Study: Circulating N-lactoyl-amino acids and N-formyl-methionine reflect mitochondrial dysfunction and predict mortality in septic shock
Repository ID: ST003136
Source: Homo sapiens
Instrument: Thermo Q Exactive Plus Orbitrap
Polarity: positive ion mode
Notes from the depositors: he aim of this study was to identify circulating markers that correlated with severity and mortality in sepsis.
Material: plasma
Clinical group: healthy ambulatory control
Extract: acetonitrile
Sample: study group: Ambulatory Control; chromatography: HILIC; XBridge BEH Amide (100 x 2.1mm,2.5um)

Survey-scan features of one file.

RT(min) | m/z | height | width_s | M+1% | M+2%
5.03 | 130.086 | 8.7e6 | 8 | 6 | -
5.03 | 182.079 | 8.3e6 | 5 | - | -
5.03 | 171.076 | 6.1e6 | 8 | - | -
5.03 | 137.071 | 5.7e6 | 3 | 8 | -
5.03 | 233.063 | 5.5e6 | 6 | 7 | -
5.03 | 138.053 | 4.1e6 | 5 | - | -
5.03 | 169.986 | 2.3e6 | 8 | - | -
5.03 | 167.074 | 1.8e6 | 9 | - | -
5.05 | 212.103 | 6.8e6 | 5 | 9 | -
5.05 | 211.069 | 2.6e6 | 5 | - | -
5.05 | 284.149 | 1.6e6 | 6 | 18 | -
5.05 | 140.068 | 1.5e6 | 6 | - | -
5.05 | 175.108 | 1.5e6 | 6 | - | -
5.05 | 220.069 | 1.4e6 | 5 | - | -
5.07 | 116.071 | 6.4e8 | 7 | 0 | -
5.07 | 205.068 | 3.9e7 | 6 | 7 | 1
5.07 | 117.074 | 3.6e7 | 7 | 2 | 1
5.07 | 198.087 | 2.3e7 | 5 | 8 | -
5.07 | 70.065 | 1.4e7 | 7 | 8 | -
5.07 | 148.004 | 4.6e6 | 7 | - | -
5.07 | 241.155 | 3.8e6 | 6 | 16 | -
5.07 | 154.097 | 2.2e6 | 5 | - | -
5.07 | 389.136 | 1.6e6 | 14 | - | -
5.07 | 383.116 | 1.4e6 | 15 | 18 | -
5.09 | 203.053 | 1.1e8 | 14 | 6 | -
5.09 | 209.073 | 6.2e7 | 14 | - | -
5.09 | 186.112 | 1.1e7 | 10 | 10 | -
5.09 | 173.092 | 7.2e6 | 6 | 7 | -
5.09 | 208.069 | 3.9e6 | 14 | - | -
5.09 | 250.099 | 2.8e6 | 14 | - | -
5.10 | 148.097 | 6.9e6 | 16 | 8 | -
5.10 | 254.139 | 2.5e6 | 7 | 15 | -
5.12 | 141.066 | 4.3e7 | 5 | 7 | -
5.12 | 240.095 | 2.5e6 | 5 | - | -
5.12 | 119.016 | 1.6e6 | 7 | - | -
5.14 | 268.154 | 9.4e7 | 5 | 15 | 1
5.14 | 248.149 | 2.7e7 | 5 | 11 | 1
5.14 | 147.047 | 1.2e7 | 6 | 6 | 4
5.14 | 164.074 | 9.1e6 | 6 | 7 | 5
5.14 | 282.120 | 8.6e6 | 5 | 10 | -
5.14 | 244.079 | 4.9e6 | 14 | - | -
5.14 | 188.128 | 4.2e6 | 8 | 8 | -
5.14 | 157.061 | 3.9e6 | 14 | - | -
5.14 | 197.053 | 1.4e6 | 9 | - | -
5.16 | 198.097 | 8.4e6 | 8 | 7 | -
5.16 | 104.071 | 6.6e6 | 3 | - | -
5.16 | 204.118 | 4.5e6 | 9 | - | -
5.16 | 180.087 | 4.0e6 | 8 | 7 | 107
5.16 | 312.111 | 3.9e6 | 6 | 11 | -
5.16 | 318.131 | 1.9e6 | 6 | 7 | -
5.18 | 247.092 | 1.3e7 | 6 | 9 | 2
5.18 | 186.107 | 2.1e6 | 9 | 10 | -
5.20 | 219.026 | 1.5e6 | 16 | - | -
5.20 | 174.113 | 1.4e6 | 6 | 11 | -
5.20 | 346.222 | 1.4e6 | 6 | 22 | -
5.22 | 104.071 | 7.4e7 | 5 | 5 | -
5.22 | 286.120 | 2.6e6 | 5 | - | -
5.22 | 277.089 | 1.5e6 | 5 | - | -
5.24 | 230.096 | 1.2e7 | 6 | 9 | 4
5.24 | 252.078 | 8.9e6 | 5 | 9 | -
5.24 | 106.086 | 8.0e6 | 6 | 5 | -
5.24 | 263.074 | 2.3e6 | 6 | 9 | -
5.24 | 274.140 | 2.1e6 | 6 | 12 | -
5.26 | 162.113 | 5.2e7 | 6 | 8 | 1
5.26 | 132.077 | 4.3e6 | 5 | 4 | -
5.26 | 127.050 | 2.8e6 | 6 | 5 | -
5.26 | 457.169 | 2.8e6 | 4 | - | -
5.26 | 302.121 | 2.6e6 | 4 | 12 | -
5.26 | 246.091 | 2.5e6 | 4 | - | -
5.26 | 344.134 | 2.0e6 | 5 | 15 | -
5.26 | 343.063 | 1.4e6 | 6 | - | -
5.28 | 280.139 | 1.9e7 | 5 | 12 | -
5.28 | 269.124 | 1.3e7 | 5 | 12 | -
5.28 | 286.159 | 1.0e7 | 5 | 5 | -
5.28 | 396.108 | 3.0e6 | 4 | 15 | -
5.30 | 169.036 | 1.3e7 | 5 | 6 | -
5.30 | 134.081 | 7.6e6 | 7 | 5 | -
5.30 | 245.161 | 3.0e6 | 7 | 11 | -
5.30 | 120.066 | 1.6e6 | 6 | 4 | -
5.32 | 295.129 | 4.0e6 | 5 | - | -
5.32 | 122.081 | 3.7e6 | 19 | 4 | -
5.32 | 131.118 | 2.4e6 | 8 | 6 | -
5.32 | 417.198 | 1.7e6 | 5 | 16 | -
5.34 | 148.043 | 3.0e6 | 5 | 6 | -
5.36 | 293.063 | 7.1e6 | 5 | - | -
5.36 | 219.027 | 3.5e6 | 4 | 6 | 7
5.36 | 225.047 | 2.2e6 | 4 | - | -
5.38 | 143.082 | 1.5e7 | 4 | 6 | -
5.38 | 166.086 | 2.6e6 | 5 | 9 | -
5.40 | 181.037 | 5.6e6 | 5 | - | -
5.42 | 156.042 | 1.6e6 | 8 | - | -
5.44 | 218.943 | 1.8e6 | 15 | - | -
5.46 | 119.925 | 2.4e6 | 6 | - | -
5.46 | 330.819 | 1.4e6 | 15 | - | -
5.48 | 136.940 | 3.0e8 | 14 | 2 | 16
5.48 | 234.917 | 1.4e8 | 12 | 4 | 22
5.48 | 332.894 | 1.1e8 | 9 | 7 | 29
5.48 | 176.875 | 8.0e7 | 16 | 1 | 21
5.48 | 430.871 | 2.0e7 | 8 | 9 | 35
5.48 | 528.848 | 1.6e7 | 7 | 13 | 43
5.48 | 290.884 | 1.5e7 | 14 | 4 | 28
5.48 | 626.825 | 1.1e7 | 7 | 14 | 45
5.48 | 372.829 | 8.7e6 | 13 | 5 | 33
5.48 | 470.806 | 3.6e6 | 8 | 7 | 48
5.48 | 336.890 | 3.3e6 | 8 | 10 | 4
5.48 | 192.907 | 3.0e6 | 14 | - | -
5.48 | 724.802 | 2.6e6 | 7 | 18 | 55
5.48 | 666.760 | 2.6e6 | 7 | 22 | 52
5.48 | 274.852 | 2.4e6 | 15 | - | -
5.48 | 316.920 | 2.3e6 | 8 | 7 | 24
5.48 | 334.874 | 2.1e6 | 14 | - | -
5.48 | 140.936 | 1.9e6 | 10 | - | -
5.48 | 568.783 | 1.9e6 | 7 | 16 | 47
5.48 | 764.737 | 1.7e6 | 7 | 31 | 59
5.48 | 628.803 | 1.6e6 | 7 | 14 | 44
5.48 | 530.827 | 1.5e6 | 8 | 14 | 43
5.50 | 94.930 | 3.3e7 | 16 | - | -
5.50 | 238.913 | 2.1e6 | 12 | 5 | -
5.51 | 560.885 | 2.5e6 | 6 | 8 | 45
5.51 | 132.066 | 2.4e6 | 6 | - | -
5.51 | 658.861 | 2.1e6 | 6 | - | -
5.51 | 557.875 | 1.9e6 | 6 | 13 | 42
5.51 | 655.851 | 1.5e6 | 6 | 19 | 45
5.51 | 136.936 | 1.4e6 | 12 | - | -
5.53 | 168.977 | 5.3e7 | 3 | - | -
5.53 | 165.967 | 3.6e7 | 5 | 3 | 15
5.53 | 93.065 | 1.6e7 | 6 | - | -
5.53 | 364.931 | 1.1e7 | 6 | 5 | 28
5.53 | 90.055 | 9.9e6 | 6 | 3 | -
5.53 | 266.954 | 9.8e6 | 6 | 2 | 20
5.53 | 170.975 | 7.8e6 | 5 | - | -
5.53 | 361.921 | 7.3e6 | 6 | 8 | 32
5.53 | 263.944 | 6.4e6 | 6 | 5 | 23
5.53 | 295.980 | 3.3e6 | 5 | - | -
5.53 | 393.957 | 2.6e6 | 5 | - | -
5.53 | 462.908 | 2.6e6 | 6 | - | -
5.53 | 298.990 | 2.3e6 | 5 | - | -
5.53 | 396.967 | 1.8e6 | 5 | - | -
5.53 | 322.920 | 1.8e6 | 5 | - | -
5.53 | 459.898 | 1.7e6 | 7 | - | -
5.55 | 135.096 | 5.2e6 | 5 | 4 | -
5.55 | 137.944 | 5.0e6 | 9 | - | -
5.57 | 170.033 | 2.4e7 | 5 | 4 | 7
5.57 | 132.077 | 1.7e7 | 5 | 4 | -
5.57 | 207.989 | 1.4e7 | 5 | 4 | 13
5.57 | 173.052 | 7.9e6 | 5 | - | -
5.57 | 211.007 | 4.5e6 | 5 | 5 | -
5.57 | 246.004 | 4.1e6 | 6 | 8 | 16
5.57 | 305.966 | 2.5e6 | 5 | - | -
5.57 | 343.981 | 2.0e6 | 6 | 10 | 24
5.57 | 208.048 | 1.8e6 | 10 | - | -
5.57 | 152.022 | 1.4e6 | 5 | - | -
5.59 | 96.928 | 5.5e6 | 17 | - | -
5.61 | 114.032 | 3.7e7 | 6 | 3 | 8
5.61 | 76.076 | 1.2e7 | 3 | 5 | -
5.61 | 307.102 | 3.9e6 | 3 | - | -
5.61 | 298.045 | 1.9e6 | 5 | - | -
5.63 | 209.125 | 1.4e8 | 5 | 6 | 7
5.63 | 200.068 | 1.0e8 | 6 | 7 | 7
5.63 | 151.144 | 1.1e7 | 5 | 11 | -
5.63 | 140.995 | 9.1e6 | 5 | 4 | 7
5.63 | 379.286 | 2.8e6 | 3 | - | -
5.63 | 203.087 | 2.0e6 | 6 | - | -
5.63 | 208.119 | 1.4e6 | 5 | - | -
5.65 | 76.076 | 1.6e7 | 6 | 4 | -
5.65 | 195.977 | 7.3e6 | 5 | - | -
5.65 | 332.274 | 5.4e6 | 5 | 12 | -
5.65 | 370.230 | 4.8e6 | 3 | 13 | -
5.65 | 341.331 | 2.8e6 | 5 | - | -
5.65 | 323.218 | 2.5e6 | 5 | - | -
5.65 | 361.173 | 2.1e6 | 5 | - | -
5.67 | 162.113 | 3.2e8 | 6 | 8 | 1
5.67 | 171.169 | 2.8e8 | 6 | 7 | 1
5.67 | 120.066 | 1.7e7 | 5 | 5 | -
5.67 | 102.055 | 3.6e6 | 4 | - | -
5.67 | 170.163 | 2.9e6 | 5 | - | -
5.67 | 74.060 | 1.9e6 | 5 | - | -
5.69 | 317.056 | 2.0e6 | 5 | - | -
5.71 | 153.158 | 3.4e7 | 5 | 7 | -
5.71 | 144.928 | 2.6e7 | 3 | - | -
5.71 | 184.095 | 1.6e7 | 5 | - | -
5.71 | 160.901 | 9.9e6 | 5 | - | -
5.71 | 218.943 | 6.7e6 | 5 | - | -
5.71 | 129.066 | 4.7e6 | 5 | - | -
5.71 | 78.956 | 4.3e6 | 3 | - | -
5.71 | 180.003 | 2.1e6 | 5 | - | -
5.71 | 144.102 | 1.5e6 | 5 | - | -
5.73 | 284.972 | 3.5e7 | 8 | 7 | 6
5.73 | 193.151 | 1.5e7 | 6 | - | -
5.73 | 120.966 | 1.2e7 | 6 | - | -
5.73 | 191.114 | 1.1e7 | 5 | 6 | -
5.73 | 175.140 | 4.6e6 | 5 | - | -
5.73 | 308.933 | 4.3e6 | 5 | - | -
5.73 | 98.058 | 3.5e6 | 5 | - | -
5.73 | 266.097 | 2.4e6 | 9 | - | -
5.73 | 390.936 | 2.2e6 | 5 | - | -
5.73 | 137.029 | 1.8e6 | 6 | - | -
5.73 | 173.030 | 1.6e6 | 3 | - | -
5.75 | 122.010 | 1.4e7 | 6 | - | -
5.75 | 366.975 | 1.1e7 | 8 | 8 | 6
5.75 | 120.003 | 1.1e7 | 5 | - | -
5.75 | 284.009 | 7.5e6 | 6 | 7 | -
5.75 | 448.978 | 6.9e6 | 9 | 12 | 6
5.75 | 530.981 | 3.7e6 | 10 | 14 | -
5.75 | 275.154 | 2.4e6 | 9 | - | -
5.75 | 612.984 | 2.0e6 | 9 | 13 | -
5.75 | 204.013 | 1.8e6 | 6 | - | -
5.75 | 202.006 | 1.6e6 | 6 | - | -
5.75 | 134.019 | 1.6e6 | 7 | - | -
5.75 | 307.971 | 1.5e6 | 6 | - | -
5.77 | 286.016 | 7.9e6 | 6 | - | -
5.77 | 450.022 | 2.4e6 | 5 | - | -
5.77 | 448.015 | 2.4e6 | 5 | - | -
5.77 | 104.989 | 2.3e6 | 3 | - | -
5.77 | 530.018 | 2.1e6 | 5 | - | -
5.77 | 368.019 | 1.9e6 | 5 | - | -
5.77 | 532.025 | 1.9e6 | 5 | - | -
5.77 | 366.012 | 1.9e6 | 5 | - | -
5.77 | 612.021 | 1.4e6 | 5 | - | -
5.82 | 597.011 | 3.8e7 | 17 | 15 | 4
5.82 | 679.014 | 2.2e7 | 17 | 19 | 5
5.82 | 761.017 | 1.3e7 | 16 | 23 | 7
5.82 | 187.999 | 1.2e7 | 36 | 18 | -
5.82 | 526.988 | 8.3e6 | 15 | 8 | -
5.82 | 843.020 | 7.9e6 | 16 | 21 | 7
5.82 | 567.990 | 7.8e6 | 17 | 9 | -
5.82 | 608.991 | 4.6e6 | 16 | 39 | -
5.82 | 649.993 | 4.5e6 | 14 | 11 | -
5.82 | 690.994 | 3.3e6 | 10 | 18 | -
5.82 | 731.996 | 2.7e6 | 9 | 19 | -
5.82 | 254.983 | 2.4e6 | 36 | 8 | -
5.82 | 568.491 | 2.3e6 | 15 | - | -
5.82 | 517.012 | 2.2e6 | 17 | - | -
5.82 | 527.490 | 2.0e6 | 18 | 32 | -
5.82 | 186.989 | 1.9e6 | 33 | - | -
5.82 | 785.981 | 1.9e6 | 16 | 20 | -
5.82 | 772.997 | 1.9e6 | 9 | 52 | -
5.82 | 813.999 | 1.7e6 | 8 | 18 | -
5.82 | 650.494 | 1.6e6 | 7 | - | -
5.84 | 104.992 | 4.0e8 | 33 | - | -
5.84 | 146.019 | 1.4e7 | 36 | - | -
5.84 | 925.023 | 3.9e6 | 15 | 24 | -
5.84 | 268.987 | 3.9e6 | 34 | - | -
5.84 | 144.985 | 3.5e6 | 14 | - | -
5.84 | 269.013 | 3.0e6 | 15 | - | -
5.84 | 187.004 | 1.8e6 | 15 | - | -
5.84 | 825.980 | 1.7e6 | 15 | 23 | -
5.86 | 229.155 | 1.8e6 | 6 | - | -
5.88 | 268.979 | 1.4e6 | 33 | - | -
5.90 | 191.040 | 4.6e7 | 6 | 5 | -
5.90 | 169.058 | 2.7e7 | 6 | 5 | -
5.90 | 147.076 | 1.6e7 | 6 | 5 | -
5.90 | 355.046 | 1.4e7 | 6 | 10 | -
5.90 | 273.043 | 1.2e7 | 6 | 7 | -
5.90 | 130.050 | 1.1e7 | 6 | 5 | -
5.90 | 437.049 | 7.0e6 | 6 | 15 | -
5.90 | 519.053 | 6.9e6 | 6 | 14 | -
5.90 | 601.055 | 5.1e6 | 6 | 20 | -
5.90 | 151.048 | 3.3e6 | 5 | - | -
5.90 | 295.025 | 3.3e6 | 6 | - | -
5.90 | 213.022 | 2.8e6 | 6 | - | -
5.90 | 379.008 | 2.6e6 | 6 | - | -
5.90 | 683.059 | 2.5e6 | 6 | 22 | -
5.90 | 152.032 | 2.0e6 | 6 | - | -
5.90 | 461.011 | 1.8e6 | 6 | - | -
5.90 | 625.017 | 1.8e6 | 6 | - | -
5.90 | 765.061 | 1.6e6 | 6 | - | -
5.90 | 707.020 | 1.5e6 | 6 | - | -
5.90 | 441.094 | 1.5e6 | 5 | - | -
5.90 | 570.012 | 1.4e6 | 6 | - | -
5.94 | 178.059 | 2.7e6 | 8 | - | -
5.94 | 200.041 | 2.6e6 | 9 | - | -
5.94 | 156.077 | 2.3e6 | 8 | - | -
5.98 | 153.024 | 9.0e6 | 6 | - | -
5.98 | 150.014 | 5.8e6 | 7 | - | -
5.98 | 317.030 | 3.5e6 | 6 | - | -
5.98 | 314.020 | 2.5e6 | 7 | - | -
5.98 | 235.027 | 1.9e6 | 7 | - | -
5.98 | 187.004 | 1.8e6 | 13 | - | -
6.00 | 177.025 | 2.9e6 | 7 | - | -
6.01 | 104.107 | 8.2e6 | 5 | - | -
6.01 | 146.118 | 5.2e6 | 6 | 10 | -
6.01 | 280.092 | 4.8e6 | 6 | 10 | -
6.01 | 362.095 | 2.5e6 | 6 | - | -
6.01 | 168.100 | 1.8e6 | 6 | - | -
6.05 | 217.082 | 1.6e6 | 5 | - | -
6.05 | 261.046 | 1.5e6 | 5 | - | -
6.09 | 170.092 | 1.8e7 | 6 | 7 | -
6.09 | 214.056 | 9.1e6 | 6 | 6 | -
6.09 | 198.085 | 6.2e6 | 6 | - | -
6.09 | 378.062 | 3.8e6 | 7 | 12 | -
6.09 | 296.059 | 3.0e6 | 7 | - | -
6.09 | 192.024 | 2.4e6 | 5 | - | -
6.09 | 176.103 | 2.4e6 | 6 | - | -
6.09 | 214.006 | 2.3e6 | 5 | - | -
6.09 | 148.060 | 1.4e6 | 5 | - | -
6.11 | 128.954 | 1.5e8 | 37 | 1 | 1
6.11 | 250.949 | 1.4e7 | 24 | - | -
6.11 | 160.133 | 1.2e7 | 6 | 8 | -
6.11 | 220.067 | 5.5e6 | 6 | 7 | -
6.11 | 316.921 | 4.1e6 | 24 | - | -
6.11 | 210.957 | 3.5e6 | 26 | - | -
6.11 | 182.115 | 2.2e6 | 6 | - | -
6.11 | 302.070 | 2.1e6 | 6 | - | -
6.11 | 384.073 | 2.1e6 | 6 | - | -
6.13 | 264.118 | 2.1e6 | 6 | - | -
6.15 | 332.952 | 6.6e6 | 30 | - | -
6.19 | 144.985 | 4.9e6 | 22 | - | -
6.19 | 458.945 | 2.4e6 | 24 | - | -
6.21 | 226.988 | 6.6e7 | 34 | 4 | 1
6.21 | 105.996 | 8.9e6 | 9 | - | -
6.21 | 562.930 | 5.2e6 | 23 | 13 | -
6.21 | 516.987 | 4.4e6 | 10 | 12 | 3
6.21 | 398.924 | 3.8e6 | 30 | - | -
6.21 | 496.958 | 3.4e6 | 31 | - | -
6.21 | 376.942 | 2.6e6 | 30 | 8 | -
6.21 | 540.948 | 2.5e6 | 23 | - | -
6.21 | 390.994 | 2.5e6 | 33 | 10 | -
6.21 | 578.961 | 2.3e6 | 24 | - | -
6.21 | 527.490 | 2.2e6 | 9 | 37 | -
6.21 | 622.951 | 2.1e6 | 24 | 15 | -
6.21 | 603.931 | 2.1e6 | 22 | - | -
6.23 | 268.999 | 4.9e8 | 34 | 7 | 1
6.23 | 186.995 | 2.7e8 | 36 | - | -
6.23 | 351.001 | 1.5e8 | 33 | 9 | 2
6.23 | 433.005 | 1.2e8 | 10 | 11 | 3
6.23 | 515.008 | 7.3e7 | 9 | 13 | -
6.23 | 292.960 | 6.5e7 | 34 | 6 | -
6.23 | 597.010 | 4.1e7 | 9 | 15 | 4
6.23 | 374.963 | 3.7e7 | 33 | 8 | -
6.23 | 538.969 | 3.2e7 | 10 | 11 | 3
6.23 | 456.966 | 2.7e7 | 11 | 10 | 3
6.23 | 679.014 | 2.4e7 | 9 | 18 | 4
6.23 | 620.972 | 2.2e7 | 10 | 15 | 3
6.23 | 702.975 | 1.6e7 | 9 | 15 | 4
6.23 | 761.017 | 1.3e7 | 9 | 20 | 6
6.23 | 784.978 | 1.1e7 | 9 | 20 | -
6.23 | 526.988 | 1.0e7 | 9 | 8 | -
6.23 | 567.990 | 9.2e6 | 9 | 11 | -
6.23 | 843.020 | 7.6e6 | 9 | 26 | -
6.23 | 579.970 | 6.4e6 | 9 | 8 | -
6.23 | 497.967 | 6.4e6 | 11 | 7 | -
6.23 | 866.981 | 6.3e6 | 9 | 18 | -
6.23 | 608.991 | 5.9e6 | 9 | 9 | -
6.23 | 644.933 | 5.5e6 | 23 | - | -
6.23 | 649.992 | 4.9e6 | 9 | 11 | -
6.23 | 480.927 | 4.8e6 | 24 | 8 | -
6.23 | 509.948 | 4.0e6 | 22 | 10 | -
6.23 | 632.952 | 3.3e6 | 10 | - | -
6.23 | 673.954 | 3.2e6 | 10 | - | -
6.23 | 104.989 | 3.2e6 | 14 | - | -
6.23 | 731.996 | 3.1e6 | 7 | - | -
6.23 | 743.976 | 3.0e6 | 9 | 16 | -
6.23 | 568.491 | 2.9e6 | 9 | - | -
6.23 | 714.956 | 2.9e6 | 9 | 14 | -
6.23 | 485.986 | 2.9e6 | 9 | 9 | -
6.23 | 825.980 | 2.6e6 | 8 | - | -
6.23 | 755.957 | 2.5e6 | 10 | 14 | -
6.23 | 472.997 | 2.4e6 | 11 | 15 | -
6.23 | 468.946 | 2.3e6 | 22 | 30 | -
6.23 | 837.961 | 2.1e6 | 9 | 14 | -
6.23 | 609.493 | 1.8e6 | 9 | - | -
6.23 | 685.934 | 1.7e6 | 20 | 12 | -
6.23 | 498.469 | 1.5e6 | 10 | - | -
6.23 | 662.475 | 1.5e6 | 9 | - | -
6.23 | 878.961 | 1.4e6 | 9 | 22 | -
6.23 | 813.999 | 1.4e6 | 7 | 18 | -
6.24 | 105.996 | 9.0e6 | 6 | - | -
6.24 | 726.936 | 4.7e6 | 23 | 14 | -
6.24 | 661.973 | 4.4e6 | 9 | 13 | -
6.24 | 925.023 | 4.0e6 | 8 | 22 | 8
6.24 | 550.949 | 3.6e6 | 13 | 33 | -
6.24 | 808.939 | 3.4e6 | 23 | - | -
6.24 | 591.951 | 3.3e6 | 22 | - | -
6.24 | 948.984 | 3.2e6 | 9 | 28 | -
6.24 | 690.994 | 3.2e6 | 9 | 26 | -
6.24 | 890.942 | 2.5e6 | 9 | 19 | -
6.24 | 772.997 | 2.4e6 | 8 | 15 | -
6.24 | 796.959 | 2.1e6 | 10 | 48 | -
6.24 | 106.997 | 1.9e6 | 36 | - | -
6.24 | 580.472 | 1.7e6 | 9 | - | -
6.24 | 539.470 | 1.7e6 | 10 | - | -
6.24 | 621.474 | 1.6e6 | 9 | - | -
6.24 | 767.938 | 1.5e6 | 22 | - | -
6.26 | 414.955 | 3.1e6 | 24 | - | -
6.26 | 104.989 | 2.2e6 | 16 | - | -
6.26 | 187.005 | 1.7e6 | 11 | - | -
6.28 | 134.069 | 4.2e6 | 3 | - | -
6.28 | 234.918 | 3.2e6 | 5 | - | -
6.30 | 112.087 | 7.2e7 | 5 | 5 | -
6.30 | 381.013 | 1.2e7 | 6 | 20 | 12
6.30 | 203.053 | 1.2e7 | 5 | 6 | -
6.30 | 178.059 | 8.6e6 | 6 | - | -
6.30 | 192.074 | 4.8e6 | 3 | - | -
6.30 | 421.005 | 4.0e6 | 5 | 20 | -
6.30 | 463.016 | 2.3e6 | 3 | 27 | -
6.30 | 168.946 | 2.2e6 | 6 | - | -
6.30 | 464.996 | 2.0e6 | 5 | - | -
6.32 | 315.067 | 9.4e7 | 5 | 21 | 12
6.32 | 337.049 | 5.3e7 | 5 | 20 | 13
